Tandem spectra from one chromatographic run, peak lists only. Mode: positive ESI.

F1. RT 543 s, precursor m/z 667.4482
m/z (Th) & I \\
99.085 & 152 \\
103.044 & 162 \\
115.079 & 229 \\
117.094 & 457 \\
133.090 & 273 \\
175.137 & 281 \\
233.177 & 167 \\
331.214 & 151 \\
389.255 & 187 \\
409.269 & 151 \\
505.337 & 201 \\
563.378 & 212 \\
621.417 & 169 \\
664.100 & 686 \\
664.438 & 1000 \\
664.768 & 561 \\
665.097 & 234 \\
665.409 & 195 \\

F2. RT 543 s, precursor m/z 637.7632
m/z (Th) & I \\
87.049 & 395 \\
103.043 & 248 \\
115.080 & 177 \\
117.095 & 390 \\
133.089 & 201 \\
157.125 & 186 \\
175.136 & 325 \\
389.254 & 256 \\
447.293 & 247 \\
505.334 & 180 \\
563.369 & 214 \\
615.406 & 205 \\
615.742 & 191 \\
634.743 & 768 \\
635.073 & 1000 \\
635.151 & 272 \\
635.409 & 587 \\
635.740 & 273 \\

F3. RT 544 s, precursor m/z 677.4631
m/z (Th) & I \\
87.049 & 306 \\
89.064 & 343 \\
99.084 & 313 \\
115.080 & 449 \\
117.094 & 786 \\
133.090 & 536 \\
157.125 & 388 \\
175.135 & 658 \\
177.116 & 321 \\
233.179 & 330 \\
447.292 & 426 \\
505.336 & 265 \\
619.417 & 289 \\
621.419 & 293 \\
674.106 & 851 \\
674.442 & 1000 \\
674.775 & 528 \\
675.107 & 325 \\

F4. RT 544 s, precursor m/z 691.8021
m/z (Th) & I \\
99.085 & 316 \\
115.079 & 257 \\
117.095 & 1000 \\
133.090 & 530 \\
157.126 & 362 \\
175.136 & 609 \\
177.117 & 290 \\
233.177 & 401 \\
389.249 & 464 \\
447.296 & 486 \\
505.326 & 328 \\
563.378 & 261 \\
634.091 & 262 \\
688.113 & 344 \\
688.446 & 666 \\
688.780 & 696 \\
689.119 & 379 \\
689.455 & 331 \\

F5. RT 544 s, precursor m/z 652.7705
m/z (Th) & I \\
87.048 & 282 \\
103.043 & 385 \\
115.079 & 318 \\
117.094 & 696 \\
175.135 & 295 \\
233.177 & 269 \\
389.217 & 268 \\
389.253 & 405 \\
447.293 & 440 \\
505.332 & 368 \\
621.421 & 268 \\
630.079 & 247 \\
630.411 & 270 \\
649.422 & 921 \\
649.756 & 1000 \\
650.094 & 526 \\
650.414 & 427 \\
650.747 & 290 \\

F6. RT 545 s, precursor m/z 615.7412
m/z (Th) & I \\
117.094 & 134 \\
133.090 & 57 \\
157.126 & 78 \\
175.136 & 84 \\
233.178 & 86 \\
313.200 & 80 \\
331.211 & 59 \\
349.187 & 65 \\
389.248 & 108 \\
407.224 & 54 \\
447.290 & 144 \\
448.295 & 60 \\
505.332 & 141 \\
563.376 & 105 \\
581.352 & 57 \\
612.729 & 61 \\
613.053 & 66 \\
615.741 & 1000 \\

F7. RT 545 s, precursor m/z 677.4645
m/z (Th) & I \\
87.048 & 370 \\
89.064 & 288 \\
99.084 & 297 \\
115.080 & 324 \\
117.095 & 1000 \\
133.092 & 566 \\
157.126 & 516 \\
175.136 & 708 \\
177.115 & 400 \\
233.177 & 427 \\
389.253 & 342 \\
447.293 & 340 \\
505.336 & 253 \\
535.343 & 343 \\
674.109 & 466 \\
674.207 & 279 \\
674.442 & 946 \\
674.769 & 332 \\

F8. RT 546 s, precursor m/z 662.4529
m/z (Th) & I \\
89.064 & 251 \\
99.085 & 285 \\
115.079 & 201 \\
117.095 & 528 \\
133.089 & 253 \\
157.125 & 419 \\
175.136 & 573 \\
177.117 & 211 \\
233.176 & 191 \\
313.202 & 223 \\
349.185 & 211 \\
447.295 & 408 \\
505.333 & 249 \\
621.411 & 201 \\
659.431 & 727 \\
659.767 & 1000 \\
660.103 & 675 \\
660.437 & 334 \\

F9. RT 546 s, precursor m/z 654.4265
m/z (Th) & I \\
99.085 & 64 \\
115.079 & 78 \\
117.095 & 150 \\
133.089 & 70 \\
175.137 & 107 \\
177.116 & 69 \\
233.180 & 72 \\
389.225 & 59 \\
389.256 & 125 \\
447.282 & 131 \\
505.295 & 73 \\
505.337 & 122 \\
563.346 & 68 \\
563.382 & 83 \\
621.416 & 64 \\
639.359 & 62 \\
651.406 & 89 \\
654.423 & 1000 \\

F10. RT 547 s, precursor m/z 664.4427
m/z (Th) & I \\
115.079 & 71 \\
117.094 & 134 \\
133.090 & 95 \\
157.125 & 61 \\
175.136 & 102 \\
177.117 & 77 \\
389.252 & 105 \\
447.294 & 117 \\
505.329 & 61 \\
563.380 & 75 \\
609.416 & 93 \\
609.752 & 79 \\
621.420 & 62 \\
661.415 & 95 \\
661.752 & 141 \\
662.085 & 89 \\
662.404 & 80 \\
664.439 & 1000 \\

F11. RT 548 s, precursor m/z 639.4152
m/z (Th) & I \\
87.048 & 92 \\
103.042 & 50 \\
117.095 & 180 \\
133.091 & 63 \\
175.137 & 108 \\
233.178 & 81 \\
313.204 & 52 \\
331.210 & 57 \\
363.166 & 79 \\
371.244 & 54 \\
389.251 & 127 \\
447.296 & 173 \\
505.336 & 110 \\
563.380 & 83 \\
617.405 & 52 \\
621.419 & 74 \\
637.683 & 66 \\
639.414 & 1000 \\

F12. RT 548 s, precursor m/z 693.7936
m/z (Th) & I \\
99.086 & 56 \\
115.079 & 67 \\
117.095 & 232 \\
133.090 & 112 \\
175.136 & 155 \\
233.178 & 83 \\
313.200 & 57 \\
371.248 & 62 \\
389.253 & 172 \\
447.296 & 173 \\
505.339 & 79 \\
563.373 & 114 \\
583.335 & 57 \\
621.419 & 94 \\
691.101 & 57 \\
691.761 & 74 \\
692.089 & 77 \\
693.790 & 1000 \\

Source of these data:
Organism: Mus musculus
Acquired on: impact
Study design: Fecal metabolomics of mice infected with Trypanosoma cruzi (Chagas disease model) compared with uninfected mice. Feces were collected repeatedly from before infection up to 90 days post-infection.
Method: LC-MS C18 positive ESI, maXis Impact
Infection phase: post
Treatment: Trypanosoma cruzi infection (CL+Luc)
Material: feces
Time: day 7 post-infection
Extract: 50% methanol
Health: Chagas disease (infected)
Latitude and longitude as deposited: 32.84 N, 117.26 W
MassIVE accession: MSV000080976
